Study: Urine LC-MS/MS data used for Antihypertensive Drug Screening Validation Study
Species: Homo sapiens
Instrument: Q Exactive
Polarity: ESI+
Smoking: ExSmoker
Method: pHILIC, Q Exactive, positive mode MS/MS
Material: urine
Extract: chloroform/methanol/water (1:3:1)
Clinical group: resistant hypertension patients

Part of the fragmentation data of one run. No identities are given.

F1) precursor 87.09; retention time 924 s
#1 70.065 / 1000
#2 87.092 / 198
#3 53.039 / 112
#4 58.065 / 32
#5 51.976 / 16

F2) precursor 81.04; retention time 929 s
#1 54.034 / 1000
#2 53.998 / 299

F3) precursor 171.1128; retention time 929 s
#1 171.113 / 1000
#2 125.108 / 968
#3 72.045 / 319
#4 111.092 / 282
#5 72.081 / 192
#6 89.071 / 176
#7 100.112 / 111
#8 84.081 / 100
#9 108.081 / 61
#10 83.086 / 60
#11 55.055 / 52
#12 57.058 / 46
#13 70.065 / 45
#14 154.087 / 35
#15 139.820 / 27
#16 162.100 / 26
#17 82.083 / 25
#18 83.868 / 23

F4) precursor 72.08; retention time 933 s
#1 72.081 / 1000
#2 55.055 / 252
#3 57.058 / 137
#4 56.050 / 12

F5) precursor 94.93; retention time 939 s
#1 94.929 / 1000
#2 53.998 / 368
#3 54.034 / 230
#4 68.050 / 37
#5 73.106 / 22

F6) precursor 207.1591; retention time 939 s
#1 89.059 / 1000
#2 57.070 / 302
#3 133.086 / 222
#4 55.055 / 92
#5 101.096 / 75
#6 94.065 / 75
#7 160.947 / 52
#8 107.060 / 49

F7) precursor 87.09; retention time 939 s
#1 70.065 / 1000
#2 87.092 / 162
#3 53.039 / 119
#4 58.065 / 43

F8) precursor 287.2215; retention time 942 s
#1 111.116 / 1000
#2 69.070 / 780
#3 55.054 / 110
#4 53.003 / 36
#5 189.147 / 35
#6 225.776 / 34
#7 60.025 / 30
#8 53.926 / 26

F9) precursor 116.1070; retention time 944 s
#1 116.107 / 1000
#2 58.066 / 430
#3 59.073 / 206
#4 72.081 / 78
#5 73.084 / 22
#6 84.081 / 14
#7 70.065 / 10
#8 98.096 / 7
#9 101.084 / 7
#10 85.088 / 6

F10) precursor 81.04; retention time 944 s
#1 54.034 / 1000
#2 53.998 / 319

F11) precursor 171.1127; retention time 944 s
#1 125.108 / 1000
#2 171.113 / 788
#3 72.044 / 235
#4 111.092 / 201
#5 72.081 / 148
#6 89.071 / 135
#7 55.055 / 99
#8 83.085 / 87
#9 100.112 / 83
#10 57.058 / 82
#11 108.080 / 56
#12 84.081 / 43
#13 70.066 / 34
#14 98.096 / 30
#15 125.004 / 27
#16 103.008 / 21

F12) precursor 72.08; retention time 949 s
#1 72.081 / 1000
#2 55.055 / 261
#3 57.057 / 138
#4 56.050 / 10

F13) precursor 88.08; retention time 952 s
#1 70.065 / 1000
#2 71.049 / 49
#3 60.081 / 41
#4 53.039 / 35
#5 71.068 / 32
#6 58.065 / 27
#7 53.003 / 24
#8 61.887 / 18

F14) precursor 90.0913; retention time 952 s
#1 72.081 / 1000
#2 90.091 / 508
#3 70.065 / 102
#4 73.084 / 79
#5 55.054 / 32
#6 57.057 / 25
#7 56.050 / 17
#8 55.008 / 12

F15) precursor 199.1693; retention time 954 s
#1 69.070 / 1000
#2 111.116 / 733
#3 55.054 / 170
#4 53.003 / 86
#5 83.085 / 30
#6 71.049 / 25
#7 158.155 / 21
#8 171.088 / 15
#9 57.070 / 13
#10 181.073 / 12
#11 83.946 / 12

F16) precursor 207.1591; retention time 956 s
#1 89.059 / 1000
#2 57.070 / 377
#3 94.065 / 107
#4 101.096 / 104
#5 133.086 / 94
#6 83.085 / 84
#7 151.096 / 67
#8 55.054 / 62
#9 198.993 / 51
#10 89.930 / 51
#11 124.087 / 49
#12 75.107 / 47
#13 145.174 / 45

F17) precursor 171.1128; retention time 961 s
#1 125.108 / 1000
#2 171.113 / 894
#3 72.045 / 336
#4 72.081 / 185
#5 111.092 / 185
#6 89.071 / 167
#7 108.080 / 116
#8 100.112 / 104
#9 55.055 / 88
#10 84.081 / 53
#11 70.065 / 45
#12 57.057 / 43
#13 83.086 / 37
#14 154.087 / 32
#15 94.042 / 30
#16 67.896 / 22

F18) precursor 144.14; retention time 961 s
#1 72.081 / 1000
#2 100.111 / 164
#3 101.116 / 146
#4 144.139 / 87
#5 58.065 / 46
#6 98.096 / 41
#7 70.065 / 39
#8 93.865 / 36

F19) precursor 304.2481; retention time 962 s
#1 111.116 / 1000
#2 69.070 / 850
#3 199.168 / 145
#4 55.054 / 117
#5 53.002 / 52
#6 71.049 / 29
#7 83.086 / 25
#8 57.070 / 10

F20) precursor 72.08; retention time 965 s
#1 72.081 / 1000
#2 55.055 / 264
#3 57.058 / 142
#4 56.050 / 14
#5 53.039 / 10

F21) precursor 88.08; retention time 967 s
#1 70.065 / 1000
#2 71.068 / 48
#3 71.049 / 46
#4 60.081 / 45
#5 53.002 / 43
#6 53.039 / 25

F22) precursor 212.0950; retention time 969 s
#1 212.096 / 1000
#2 58.065 / 135
#3 72.081 / 116
#4 123.011 / 109
#5 90.092 / 78
#6 168.068 / 40
#7 88.075 / 37
#8 53.002 / 20
#9 59.049 / 16
#10 70.065 / 8
#11 141.023 / 6

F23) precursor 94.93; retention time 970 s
#1 53.998 / 1000
#2 94.929 / 510
#3 54.034 / 498
#4 68.050 / 130
#5 67.935 / 74

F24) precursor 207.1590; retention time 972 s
#1 89.059 / 1000
#2 57.070 / 375
#3 101.096 / 139
#4 133.086 / 121
#5 55.054 / 120
#6 83.085 / 91
#7 151.096 / 82
#8 165.020 / 66
#9 107.852 / 63
#10 107.061 / 62
#11 161.205 / 57
#12 82.076 / 52

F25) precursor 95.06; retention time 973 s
#1 95.060 / 1000
#2 53.998 / 914
#3 54.034 / 537
#4 59.039 / 56

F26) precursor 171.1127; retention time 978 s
#1 125.108 / 1000
#2 171.113 / 669
#3 72.044 / 233
#4 72.081 / 185
#5 111.092 / 159
#6 108.080 / 118
#7 84.081 / 111
#8 89.071 / 95
#9 55.055 / 85
#10 57.058 / 83
#11 100.112 / 44
#12 154.087 / 31
#13 83.086 / 25
#14 101.999 / 20
#15 68.050 / 19
#16 67.099 / 18

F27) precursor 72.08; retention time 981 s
#1 72.081 / 1000
#2 55.055 / 257
#3 57.058 / 159
#4 56.050 / 13
#5 53.003 / 6
#6 53.039 / 6

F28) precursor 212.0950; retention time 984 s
#1 212.096 / 1000
#2 58.065 / 189
#3 123.011 / 132
#4 72.081 / 127
#5 90.091 / 76
#6 168.068 / 53
#7 88.076 / 38
#8 59.050 / 27
#9 53.002 / 22
#10 70.065 / 16
#11 141.021 / 8

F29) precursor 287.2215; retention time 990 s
#1 111.116 / 1000
#2 69.070 / 864
#3 55.054 / 157
#4 53.003 / 47
#5 224.993 / 36
#6 274.976 / 33
#7 194.785 / 33

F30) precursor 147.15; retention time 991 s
#1 64.927 / 1000
#2 123.965 / 975
#3 86.097 / 178
#4 105.954 / 41
#5 82.938 / 22

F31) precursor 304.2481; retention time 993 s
#1 111.116 / 1000
#2 69.070 / 745
#3 199.169 / 150
#4 55.054 / 111
#5 53.002 / 48
#6 83.085 / 32
#7 71.049 / 18

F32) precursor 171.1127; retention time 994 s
#1 125.108 / 1000
#2 171.113 / 934
#3 111.092 / 254
#4 72.044 / 254
#5 72.081 / 161
#6 89.071 / 135
#7 55.054 / 117
#8 108.080 / 94
#9 57.057 / 57
#10 84.081 / 52
#11 70.065 / 46
#12 142.090 / 25
#13 115.134 / 24
#14 100.112 / 24
#15 122.933 / 22
#16 142.948 / 21
#17 122.987 / 21
#18 53.908 / 18
#19 56.050 / 18

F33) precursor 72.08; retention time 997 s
#1 72.081 / 1000
#2 55.055 / 265
#3 57.058 / 146
#4 53.039 / 7
#5 56.050 / 6

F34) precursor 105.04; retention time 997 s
#1 70.065 / 1000
#2 88.076 / 824
#3 61.085 / 588
#4 64.016 / 435
#5 74.999 / 434
#6 60.081 / 404

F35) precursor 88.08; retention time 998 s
#1 70.065 / 1000
#2 71.069 / 40
#3 71.049 / 39
#4 53.003 / 23
#5 71.061 / 17

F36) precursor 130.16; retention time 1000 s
#1 130.159 / 1000
#2 57.070 / 184
#3 60.056 / 165
#4 71.061 / 152
#5 74.096 / 102
#6 72.080 / 101
#7 116.869 / 91
#8 86.119 / 88
#9 59.067 / 75
#10 65.970 / 64

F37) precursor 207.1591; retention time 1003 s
#1 89.060 / 1000
#2 57.070 / 383
#3 133.086 / 261
#4 101.096 / 238
#5 55.055 / 169
#6 151.096 / 113
#7 165.113 / 58
#8 197.900 / 54
#9 64.894 / 43

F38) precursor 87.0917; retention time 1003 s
#1 70.065 / 1000
#2 87.092 / 136
#3 53.039 / 134
#4 58.065 / 38
#5 69.056 / 14

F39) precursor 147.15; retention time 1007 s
#1 123.965 / 1000
#2 64.927 / 989
#3 86.097 / 228
#4 105.954 / 51
#5 82.938 / 30

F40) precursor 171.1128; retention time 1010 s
#1 125.108 / 1000
#2 171.113 / 739
#3 72.045 / 248
#4 111.092 / 178
#5 84.081 / 148
#6 89.071 / 136
#7 72.081 / 134
#8 100.112 / 103
#9 57.057 / 103
#10 108.080 / 95
#11 55.055 / 92
#12 83.086 / 86
#13 154.087 / 32
#14 70.065 / 31
#15 114.091 / 26
#16 114.879 / 23
#17 100.126 / 21
#18 111.901 / 20
#19 78.045 / 20
#20 56.050 / 19
#21 53.077 / 18

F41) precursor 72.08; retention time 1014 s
#1 72.081 / 1000
#2 55.055 / 262
#3 57.058 / 144
#4 53.039 / 7
#5 56.050 / 6
#6 62.983 / 5

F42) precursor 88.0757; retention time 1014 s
#1 88.075 / 1000
#2 70.065 / 627
#3 71.049 / 29
#4 53.039 / 13
#5 71.068 / 13
#6 53.002 / 13
#7 67.055 / 12
#8 58.065 / 12
#9 85.917 / 10

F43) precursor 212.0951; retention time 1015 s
#1 212.096 / 1000
#2 58.065 / 138
#3 123.011 / 110
#4 72.081 / 106
#5 90.091 / 68
#6 168.068 / 39
#7 88.075 / 36
#8 59.049 / 21
#9 53.002 / 14
#10 141.021 / 13
#11 70.065 / 8

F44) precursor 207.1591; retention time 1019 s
#1 89.059 / 1000
#2 57.070 / 269
#3 101.096 / 212
#4 133.086 / 116
#5 55.054 / 103
#6 151.096 / 99
#7 130.085 / 53
#8 98.946 / 48
#9 53.003 / 46
#10 91.021 / 44

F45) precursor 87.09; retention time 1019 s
#1 70.065 / 1000
#2 87.092 / 180
#3 53.039 / 114
#4 58.065 / 30
#5 60.038 / 12

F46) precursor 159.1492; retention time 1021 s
#1 83.049 / 1000
#2 100.075 / 710
#3 159.150 / 295
#4 55.054 / 262
#5 60.081 / 211
#6 72.081 / 187
#7 72.044 / 108
#8 70.065 / 33
#9 98.096 / 32
#10 86.084 / 29
#11 147.079 / 27
#12 84.932 / 26

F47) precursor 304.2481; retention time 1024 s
#1 111.116 / 1000
#2 69.070 / 719
#3 199.168 / 141
#4 55.054 / 116
#5 53.002 / 45
#6 83.085 / 25
#7 57.070 / 18

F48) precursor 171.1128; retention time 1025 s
#1 125.108 / 1000
#2 171.113 / 769
#3 72.044 / 198
#4 111.092 / 193
#5 72.081 / 151
#6 55.055 / 119
#7 108.080 / 93
#8 84.081 / 77
#9 57.057 / 49
#10 89.071 / 44
#11 100.112 / 39
#12 83.086 / 28
#13 158.802 / 22
#14 58.065 / 22

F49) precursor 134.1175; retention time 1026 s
#1 72.081 / 1000
#2 134.117 / 918
#3 74.097 / 837
#4 104.107 / 470
#5 121.965 / 232
#6 111.116 / 197
#7 114.067 / 194
#8 60.081 / 184
#9 114.091 / 182
#10 131.117 / 94
#11 57.034 / 79
#12 116.107 / 75
#13 102.128 / 66
#14 122.898 / 47
#15 58.066 / 47
#16 71.069 / 38

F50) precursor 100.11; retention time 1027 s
#1 100.112 / 1000
#2 55.055 / 406
#3 72.081 / 297
#4 83.085 / 73
#5 85.986 / 32

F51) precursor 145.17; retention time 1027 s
#1 121.967 / 1000
#2 62.929 / 972
#3 103.955 / 56
#4 58.065 / 42
#5 100.112 / 35
#6 80.940 / 20
#7 72.081 / 18

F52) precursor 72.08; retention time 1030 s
#1 72.081 / 1000
#2 55.055 / 250
#3 57.058 / 147
#4 56.050 / 21
#5 53.039 / 9

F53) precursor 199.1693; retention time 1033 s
#1 69.070 / 1000
#2 111.117 / 651
#3 55.055 / 159
#4 53.003 / 68
#5 83.086 / 28
#6 56.965 / 21
#7 158.155 / 20
#8 71.049 / 16
#9 57.070 / 15
#10 199.169 / 13
#11 156.065 / 13
#12 137.106 / 12
#13 156.949 / 12
#14 117.888 / 12

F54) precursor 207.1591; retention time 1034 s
#1 89.059 / 1000
#2 57.070 / 346
#3 133.086 / 222
#4 101.096 / 117
#5 151.098 / 78
#6 55.055 / 76
#7 184.816 / 50
#8 51.045 / 41
#9 61.052 / 40

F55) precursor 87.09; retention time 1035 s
#1 70.065 / 1000
#2 87.092 / 128
#3 53.039 / 126
#4 58.065 / 60
#5 77.026 / 14

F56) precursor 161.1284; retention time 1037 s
#1 72.081 / 1000
#2 84.081 / 468
#3 144.101 / 246
#4 161.130 / 48
#5 130.087 / 14
#6 55.055 / 10

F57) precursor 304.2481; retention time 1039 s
#1 111.116 / 1000
#2 69.070 / 767
#3 55.054 / 124
#4 199.168 / 118
#5 53.002 / 66
#6 83.086 / 29
#7 71.049 / 19

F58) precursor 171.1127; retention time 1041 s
#1 125.108 / 1000
#2 171.113 / 855
#3 72.045 / 293
#4 111.092 / 235
#5 72.081 / 169
#6 89.071 / 118
#7 57.058 / 114
#8 55.054 / 101
#9 100.112 / 101
#10 108.080 / 97
#11 84.081 / 93
#12 70.065 / 39
#13 154.087 / 37
#14 56.050 / 22

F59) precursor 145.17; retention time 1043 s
#1 121.967 / 1000
#2 62.929 / 1000
#3 103.955 / 51
#4 58.066 / 47
#5 100.112 / 32
#6 80.940 / 26
#7 72.081 / 19
#8 82.073 / 11

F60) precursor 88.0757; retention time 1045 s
#1 88.075 / 1000
#2 70.065 / 679
#3 71.049 / 30
#4 71.068 / 23
#5 53.003 / 20
#6 60.081 / 19
#7 53.039 / 12
#8 58.065 / 11
